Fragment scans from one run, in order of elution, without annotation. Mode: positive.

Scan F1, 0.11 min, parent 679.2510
Product m/z, norm. int. %
337.1055, 47
338.1088, 12
365.1360, 100
366.1400, 22

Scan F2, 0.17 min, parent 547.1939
Product m/z, norm. int. %
233.0784, 12
337.1052, 100
338.1080, 20

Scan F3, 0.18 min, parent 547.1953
Product m/z, norm. int. %
233.0785, 15
337.1053, 100
338.1078, 22

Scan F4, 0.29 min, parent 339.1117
Product m/z, norm. int. %
105.0346, 41
163.0760, 25
215.0256, 6
337.0349, 4
337.1056, 100

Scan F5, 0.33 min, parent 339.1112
Product m/z, norm. int. %
105.0340, 49
163.0752, 35
197.0127, 4
215.0229, 6
285.0574, 5
337.1039, 100

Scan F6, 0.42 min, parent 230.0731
Product m/z, norm. int. %
77.0400, 6
95.0513, 9
105.0346, 100
106.0369, 6
136.9533, 5
149.0605, 52
150.0638, 10
163.9413, 4
179.0019, 6
197.0125, 10
215.0236, 15

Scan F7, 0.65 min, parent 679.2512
Product m/z, norm. int. %
337.1051, 58
338.1094, 11
365.1369, 100
366.1394, 24
367.1453, 5

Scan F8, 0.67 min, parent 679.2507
Product m/z, norm. int. %
337.1055, 52
338.1106, 13
365.1365, 100
366.1410, 24
367.1427, 3

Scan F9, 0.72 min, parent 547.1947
Product m/z, norm. int. %
233.0797, 13
337.1053, 100
338.1078, 23

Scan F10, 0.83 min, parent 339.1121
Product m/z, norm. int. %
95.0488, 5
105.0337, 81
106.0362, 6
163.0760, 41
197.0114, 5
209.0244, 5
215.0220, 15
285.0672, 13
337.1057, 100

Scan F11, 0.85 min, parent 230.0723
Product m/z, norm. int. %
77.0374, 5
95.0494, 7
105.0342, 100
106.0380, 5
118.9420, 10
128.9523, 5
136.9537, 5
149.0600, 77
150.0621, 10
197.0147, 14
215.0219, 32

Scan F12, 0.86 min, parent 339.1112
Product m/z, norm. int. %
105.0342, 52
150.9840, 4
163.0747, 29
197.0115, 4
215.0251, 8
285.0712, 4
337.1062, 100

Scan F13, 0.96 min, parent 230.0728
Product m/z, norm. int. %
77.0397, 9
105.0348, 100
118.9448, 5
149.0604, 63
150.0634, 10
179.0037, 9
197.0120, 17
215.0226, 25

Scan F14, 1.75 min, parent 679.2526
Product m/z, norm. int. %
337.1054, 48
338.1079, 8
365.1367, 100
366.1400, 19
367.1442, 3

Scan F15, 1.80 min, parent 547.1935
Product m/z, norm. int. %
233.0799, 17
337.1056, 100
338.1083, 24

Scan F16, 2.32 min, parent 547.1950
Product m/z, norm. int. %
233.0784, 14
337.1051, 100
338.1085, 19

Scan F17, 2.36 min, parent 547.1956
Product m/z, norm. int. %
233.0791, 15
337.1046, 100
338.1091, 25

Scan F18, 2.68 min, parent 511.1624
Product m/z, norm. int. %
233.0786, 100
234.0828, 15
301.0738, 59
302.0760, 10

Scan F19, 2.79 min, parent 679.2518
Product m/z, norm. int. %
337.1054, 54
338.1070, 11
365.1373, 100
366.1393, 22

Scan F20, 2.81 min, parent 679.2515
Product m/z, norm. int. %
337.1050, 48
338.1068, 10
365.1362, 100
366.1392, 24

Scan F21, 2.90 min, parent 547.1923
Product m/z, norm. int. %
233.0792, 16
337.1054, 100
338.1094, 16

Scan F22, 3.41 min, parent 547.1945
Product m/z, norm. int. %
233.0794, 13
337.1046, 100
338.1089, 20

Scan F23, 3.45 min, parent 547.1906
Product m/z, norm. int. %
233.0784, 15
337.1053, 100
338.1076, 18
339.1110, 5

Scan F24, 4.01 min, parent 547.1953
Product m/z, norm. int. %
233.0794, 15
337.1053, 100
338.1079, 22

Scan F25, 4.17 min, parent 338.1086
Product m/z, norm. int. %
105.0340, 38
197.0098, 26
215.0238, 52
233.0357, 17
338.1098, 100

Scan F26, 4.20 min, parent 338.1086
Product m/z, norm. int. %
105.0358, 35
131.0014, 15
197.0143, 18
215.0235, 42
285.0612, 19
338.1086, 100

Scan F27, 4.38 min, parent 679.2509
Product m/z, norm. int. %
337.1054, 52
338.1085, 10
365.1361, 100
366.1390, 23
367.1457, 4

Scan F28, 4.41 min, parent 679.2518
Product m/z, norm. int. %
337.1052, 46
338.1082, 10
365.1368, 100
366.1396, 23

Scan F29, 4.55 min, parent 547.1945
Product m/z, norm. int. %
233.0793, 13
337.1053, 100
338.1070, 19

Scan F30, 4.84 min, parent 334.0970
Product m/z, norm. int. %
105.0342, 32
149.0601, 100
150.0632, 10
215.0218, 5

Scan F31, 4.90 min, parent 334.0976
Product m/z, norm. int. %
105.0343, 28
149.0604, 100
150.0634, 10
215.0243, 5

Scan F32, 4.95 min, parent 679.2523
Product m/z, norm. int. %
337.1051, 53
338.1084, 11
365.1373, 100
366.1413, 21
367.1451, 3

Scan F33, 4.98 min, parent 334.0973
Product m/z, norm. int. %
105.0342, 29
106.0365, 3
149.0606, 100
150.0634, 11
197.0114, 3
215.0222, 5

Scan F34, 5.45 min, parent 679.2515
Product m/z, norm. int. %
337.1044, 53
338.1093, 9
365.1368, 100
366.1402, 19

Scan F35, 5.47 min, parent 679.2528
Product m/z, norm. int. %
337.1050, 49
338.1087, 10
365.1362, 100
366.1392, 20
367.1448, 3

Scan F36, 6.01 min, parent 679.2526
Product m/z, norm. int. %
337.1058, 58
338.1090, 8
365.1363, 100
366.1409, 21
367.1434, 3

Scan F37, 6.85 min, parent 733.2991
Product m/z, norm. int. %
184.0758, 3
337.1046, 9
399.1097, 4
407.0564, 8
416.0706, 4
417.0800, 4
419.1841, 100
420.1858, 21
421.2019, 4
421.2364, 12
434.0786, 7
435.0880, 10

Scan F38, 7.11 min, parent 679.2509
Product m/z, norm. int. %
337.1057, 53
338.1078, 11
365.1367, 100
366.1417, 20

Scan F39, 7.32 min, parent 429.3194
Product m/z, norm. int. %
105.0351, 15
149.0595, 7
197.0159, 8
215.0203, 8
407.0626, 8
429.3199, 100

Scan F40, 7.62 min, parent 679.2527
Product m/z, norm. int. %
337.1059, 56
338.1100, 10
365.1362, 100
366.1409, 21

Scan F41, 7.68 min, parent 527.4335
Product m/z, norm. int. %
89.0594, 71
105.0339, 25
133.0881, 100
177.1127, 42
197.0127, 18
215.0247, 20
327.2030, 26
337.1075, 20

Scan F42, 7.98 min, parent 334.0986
Product m/z, norm. int. %
105.0342, 27
149.0603, 100
150.0644, 7
215.0236, 4

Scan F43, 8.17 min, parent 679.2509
Product m/z, norm. int. %
337.1053, 51
338.1080, 11
365.1367, 100
366.1385, 20
367.1432, 3

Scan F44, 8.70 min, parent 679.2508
Product m/z, norm. int. %
337.1056, 54
338.1087, 11
365.1362, 100
366.1409, 23

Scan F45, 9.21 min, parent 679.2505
Product m/z, norm. int. %
337.1052, 49
338.1081, 9
365.1363, 100
366.1402, 23
367.1434, 3

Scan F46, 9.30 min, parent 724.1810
Product m/z, norm. int. %
117.0922, 14
233.1711, 13
337.1034, 100
338.1073, 24
371.2393, 14
380.2516, 15
389.2549, 15
409.2677, 21
467.3130, 24
467.8179, 13
496.3322, 17
505.3323, 16
563.3904, 17
621.4191, 14

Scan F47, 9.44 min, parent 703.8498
Product m/z, norm. int. %
79.0635, 5
87.0453, 5
95.0848, 4
117.0919, 12
157.1182, 4
175.1333, 13
184.0791, 4
223.0675, 4
233.1755, 6
337.1079, 18
339.2922, 39
340.2910, 7
365.1368, 100
366.1432, 10

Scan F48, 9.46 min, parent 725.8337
Product m/z, norm. int. %
175.1297, 6
337.1028, 9
389.2474, 7
409.2657, 14
438.2938, 13
447.2952, 9
467.3111, 8
496.3330, 10
525.3576, 8
554.3748, 7
563.3812, 7
621.4199, 7
679.4661, 9
725.8322, 100

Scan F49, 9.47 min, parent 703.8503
Product m/z, norm. int. %
108.0834, 5
115.0746, 5
117.0911, 16
135.1169, 6
175.1322, 12
233.1767, 9
279.2695, 7
337.1065, 16
339.2920, 46
340.2948, 7
355.0714, 8
364.2635, 12
365.1365, 100
366.1386, 15

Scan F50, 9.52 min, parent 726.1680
Product m/z, norm. int. %
157.1203, 8
313.2008, 8
337.1048, 13
389.2507, 9
409.2684, 15
438.2874, 12
438.7949, 10
447.2943, 13
467.3069, 14
496.3334, 14
525.3483, 9
563.3839, 8
621.4147, 9
726.1668, 100

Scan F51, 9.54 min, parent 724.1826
Product m/z, norm. int. %
337.1029, 94
389.2521, 81
409.2676, 86
438.2872, 90
438.7917, 68
447.2965, 100
467.3081, 76
467.8114, 59
496.3335, 78
505.3303, 60
525.3452, 62
554.3727, 64
563.3804, 59
621.4193, 81

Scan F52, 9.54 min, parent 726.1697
Product m/z, norm. int. %
117.0907, 10
380.2457, 10
389.2517, 11
409.2677, 14
438.2876, 12
447.2941, 15
467.3102, 16
467.8139, 10
496.3307, 10
505.3400, 9
525.3476, 12
554.3730, 12
679.4592, 9
726.1681, 100

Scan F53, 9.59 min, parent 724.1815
Product m/z, norm. int. %
175.1342, 69
389.2469, 57
409.2730, 45
438.2906, 60
438.7889, 51
447.2946, 100
467.3147, 71
467.8120, 45
496.3310, 79
505.3343, 60
525.3575, 69
563.3792, 63
621.4144, 54
679.4637, 66

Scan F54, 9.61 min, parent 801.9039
Product m/z, norm. int. %
115.0758, 35
157.1204, 36
337.1049, 69
389.2554, 44
409.2711, 66
438.2923, 46
447.2939, 44
467.3074, 50
496.3298, 99
505.3343, 46
525.3523, 67
583.3892, 100
737.4950, 49
795.5585, 56

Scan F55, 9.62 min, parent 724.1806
Product m/z, norm. int. %
117.0918, 85
233.1755, 54
337.1055, 51
380.2458, 65
409.2653, 100
438.2872, 86
447.2950, 77
467.3048, 79
496.8297, 50
505.3348, 67
525.3492, 58
563.3735, 56
621.4128, 53
679.4595, 91

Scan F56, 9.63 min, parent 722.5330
Product m/z, norm. int. %
117.0923, 69
380.2447, 48
389.2517, 62
438.2896, 100
438.7906, 66
447.2933, 75
467.3142, 80
496.3290, 59
505.3354, 74
525.3547, 55
563.3748, 47
621.4205, 62
679.4618, 58
680.4662, 47

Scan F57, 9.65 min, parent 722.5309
Product m/z, norm. int. %
117.0916, 83
175.1345, 52
389.2518, 45
438.2878, 100
438.7888, 45
447.2942, 94
467.3064, 50
467.8120, 60
496.3302, 93
496.8321, 73
505.3448, 50
525.3470, 48
621.4119, 44
679.4608, 65

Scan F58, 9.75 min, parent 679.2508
Product m/z, norm. int. %
337.1055, 48
338.1084, 9
365.1364, 100
366.1395, 21
367.1415, 3

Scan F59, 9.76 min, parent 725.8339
Product m/z, norm. int. %
175.1318, 6
337.1051, 6
380.2472, 5
389.2506, 6
409.2686, 7
438.2874, 7
447.2935, 6
467.3066, 7
505.3313, 6
525.3521, 6
554.3737, 6
563.3770, 6
679.4597, 5
725.8323, 100

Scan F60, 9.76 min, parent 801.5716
Product m/z, norm. int. %
117.0911, 54
175.1332, 92
186.1253, 52
337.1071, 92
409.2667, 80
438.2930, 67
467.3058, 100
505.3344, 49
554.3657, 54
583.3854, 43
583.9019, 47
621.4167, 47
737.4991, 54
795.5453, 94

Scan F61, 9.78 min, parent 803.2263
Product m/z, norm. int. %
117.0918, 11
175.1323, 14
409.2710, 8
438.7906, 10
447.2948, 10
467.3080, 13
467.8102, 9
496.3355, 10
496.8323, 8
525.3544, 11
525.8588, 8
737.4980, 8
796.5372, 7
803.2224, 100

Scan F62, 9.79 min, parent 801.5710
Product m/z, norm. int. %
99.0807, 57
115.0769, 45
175.1344, 40
337.1041, 77
380.2472, 50
438.2916, 57
447.3024, 45
467.3095, 91
496.3303, 100
525.3513, 57
554.3646, 42
583.4008, 41
621.4163, 41
737.5060, 71

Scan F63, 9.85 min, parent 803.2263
Product m/z, norm. int. %
117.0915, 9
157.1246, 8
175.1333, 9
337.1107, 7
409.2672, 9
438.2960, 10
467.3044, 8
496.3339, 14
496.8289, 9
525.3576, 11
554.3708, 9
737.5058, 12
795.5480, 10
803.2265, 100

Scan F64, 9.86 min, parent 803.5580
Product m/z, norm. int. %
99.0816, 8
117.0917, 10
337.1021, 9
409.2649, 15
438.2932, 11
447.2938, 9
467.3086, 15
467.8111, 8
496.3307, 11
525.3490, 13
525.8553, 12
621.4219, 8
795.5422, 9
803.5558, 100

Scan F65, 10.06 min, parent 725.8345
Product m/z, norm. int. %
87.0445, 7
108.0888, 8
115.0755, 10
117.0921, 11
175.1322, 11
233.1770, 7
291.2073, 6
337.1080, 10
371.2449, 6
447.2921, 8
467.3090, 12
563.3674, 7
679.4686, 9
725.8328, 100

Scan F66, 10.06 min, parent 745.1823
Product m/z, norm. int. %
117.0908, 11
157.1060, 7
186.1254, 8
337.1079, 22
338.1107, 7
380.2461, 8
409.7805, 7
467.3094, 11
496.3338, 8
505.3397, 8
621.4128, 8
679.4616, 8
737.4998, 8
745.1816, 100

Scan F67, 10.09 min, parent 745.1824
Product m/z, norm. int. %
117.0901, 13
157.1021, 8
157.1227, 8
215.1475, 8
337.1052, 18
365.1324, 10
467.3077, 12
496.3315, 11
505.3368, 10
525.3530, 9
554.8680, 10
679.4630, 12
737.5064, 9
745.1813, 100

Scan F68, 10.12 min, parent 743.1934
Product m/z, norm. int. %
117.0913, 69
175.1348, 45
337.1035, 60
380.2474, 44
409.2671, 48
438.2886, 62
447.2940, 55
467.3094, 100
496.3342, 47
525.3502, 47
563.3768, 50
621.4232, 48
679.4628, 56
737.5016, 66

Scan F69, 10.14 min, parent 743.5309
Product m/z, norm. int. %
115.0748, 62
175.1315, 66
337.1050, 94
380.2436, 45
389.2540, 85
409.2694, 100
438.2900, 85
467.3159, 54
467.8107, 56
496.3302, 51
505.3336, 77
525.3517, 79
554.3759, 51
679.4552, 72

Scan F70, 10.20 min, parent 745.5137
Product m/z, norm. int. %
117.0908, 11
186.1234, 11
337.1068, 9
389.2518, 12
409.2686, 15
438.2843, 13
467.3087, 11
496.3289, 9
525.3572, 10
563.3782, 9
621.4194, 10
679.4617, 11
737.5044, 14
745.5146, 100

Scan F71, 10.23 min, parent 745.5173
Product m/z, norm. int. %
117.0917, 14
175.1324, 8
380.2466, 9
409.2697, 10
438.2899, 13
447.2921, 11
467.3088, 11
496.3326, 10
505.3361, 9
525.3508, 10
554.3717, 8
563.3868, 7
621.4221, 8
745.5163, 100

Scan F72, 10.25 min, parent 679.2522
Product m/z, norm. int. %
337.1039, 44
338.1074, 8
365.1365, 100
366.1406, 21

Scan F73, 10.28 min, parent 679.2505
Product m/z, norm. int. %
337.1049, 52
338.1077, 8
365.1364, 100
366.1393, 25
367.1437, 4

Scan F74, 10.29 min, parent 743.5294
Product m/z, norm. int. %
117.0917, 100
175.1320, 52
380.2446, 78
389.2486, 75
409.2708, 79
438.2888, 93
447.2927, 86
467.3109, 82
496.3326, 67
505.3367, 78
525.3530, 58
563.3787, 72
621.4208, 72
737.5022, 73

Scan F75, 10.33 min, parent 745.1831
Product m/z, norm. int. %
117.0918, 9
186.1267, 7
389.2498, 8
409.2695, 8
438.2897, 14
447.2939, 11
467.3102, 14
467.8118, 7
496.3307, 8
505.3356, 8
554.3751, 7
679.4626, 8
737.5052, 9
745.1805, 100

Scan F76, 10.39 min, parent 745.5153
Product m/z, norm. int. %
117.0913, 15
175.1326, 10
380.2493, 12
389.2497, 14
409.2695, 16
438.2868, 20
447.2957, 11
467.3120, 12
496.3312, 19
496.8304, 10
505.3365, 12
679.4585, 13
737.5067, 14
745.5161, 100

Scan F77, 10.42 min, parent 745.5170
Product m/z, norm. int. %
117.0912, 11
380.2472, 9
409.2689, 15
438.2881, 19
438.7928, 9
447.2952, 14
467.3089, 18
496.3302, 12
505.3370, 11
525.3518, 12
621.4195, 9
679.4656, 12
737.4988, 13
745.5151, 100

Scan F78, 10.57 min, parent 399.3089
Product m/z, norm. int. %
115.9649, 11
397.2988, 5
399.3090, 100

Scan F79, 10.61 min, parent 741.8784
Product m/z, norm. int. %
117.0932, 92
175.1352, 69
233.1757, 68
380.2466, 75
409.2660, 100
438.2908, 90
447.2939, 95
467.3084, 85
467.8093, 71
496.3288, 73
505.3349, 77
563.3727, 73
621.4183, 78
679.4606, 80

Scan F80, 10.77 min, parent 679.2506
Product m/z, norm. int. %
337.1052, 54
338.1083, 10
365.1365, 100
366.1391, 24
367.1428, 3

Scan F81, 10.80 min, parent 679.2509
Product m/z, norm. int. %
337.1053, 47
338.1103, 9
365.1369, 100
366.1393, 18

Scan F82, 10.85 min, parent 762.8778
Product m/z, norm. int. %
117.0917, 100
175.1340, 77
186.1251, 75
233.1762, 73
389.2534, 72
438.2880, 82
447.2949, 95
467.3148, 73
496.3347, 82
563.3757, 88
583.3991, 66
621.4187, 98
679.4619, 73
737.5015, 87

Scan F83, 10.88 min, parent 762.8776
Product m/z, norm. int. %
117.0913, 86
175.1340, 57
186.1243, 56
233.1742, 59
409.2694, 62
438.2900, 100
447.2921, 90
467.3096, 90
496.3332, 61
505.3365, 63
525.3494, 61
563.3770, 72
621.4244, 61
737.5062, 73

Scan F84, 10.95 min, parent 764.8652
Product m/z, norm. int. %
117.0922, 22
175.1330, 15
186.1245, 14
389.2506, 17
409.2689, 21
447.2946, 18
467.3140, 20
467.8145, 15
496.3342, 16
505.3342, 15
525.3525, 17
583.3958, 14
737.5040, 14
764.8652, 100

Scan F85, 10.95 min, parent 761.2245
Product m/z, norm. int. %
117.0918, 100
157.1221, 54
175.1341, 71
186.1253, 58
409.2651, 78
438.2875, 70
447.2939, 63
467.3117, 67
467.8123, 59
496.3307, 92
505.3345, 53
525.3513, 57
554.3785, 51
563.3779, 50

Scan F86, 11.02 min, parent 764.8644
Product m/z, norm. int. %
117.0919, 11
389.2496, 13
409.2685, 16
438.2898, 17
447.2960, 17
467.3105, 21
467.8080, 13
496.3298, 12
525.3537, 19
583.3967, 11
621.4222, 12
679.4615, 14
737.5026, 14
764.8647, 100

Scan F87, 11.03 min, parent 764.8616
Product m/z, norm. int. %
117.0912, 17
389.2494, 14
409.2693, 16
438.2885, 24
447.2939, 21
467.3106, 20
496.3314, 15
505.3335, 16
525.3516, 15
554.8755, 14
563.3790, 14
679.4606, 16
737.4982, 14
764.8623, 100

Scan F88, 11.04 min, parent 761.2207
Product m/z, norm. int. %
117.0916, 71
175.1334, 100
389.2557, 69
409.2691, 88
438.2879, 91
447.2929, 71
467.3124, 95
496.3347, 76
505.3387, 65
525.3501, 75
554.3745, 60
621.4182, 66
679.4583, 67
737.5021, 79

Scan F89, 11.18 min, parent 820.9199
Product m/z, norm. int. %
115.0760, 50
117.0911, 61
175.1332, 53
313.2008, 49
389.2500, 55
409.2716, 58
438.2870, 67
447.2957, 62
467.3076, 84
496.3324, 100
505.3325, 74
525.3524, 48
679.4615, 53
737.5060, 82

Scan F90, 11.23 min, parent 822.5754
Product m/z, norm. int. %
117.0907, 15
438.2852, 11
447.2941, 11
467.8117, 10
496.3300, 13
525.3495, 16
554.3810, 9
554.8839, 9
612.9141, 11
679.4561, 9
737.5034, 11
764.5353, 9
795.5397, 14
822.5731, 100

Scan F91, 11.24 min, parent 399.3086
Product m/z, norm. int. %
115.9641, 6
117.9593, 7
118.9684, 4
133.9742, 13
373.9629, 5
399.3087, 100

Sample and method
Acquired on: maXis
Run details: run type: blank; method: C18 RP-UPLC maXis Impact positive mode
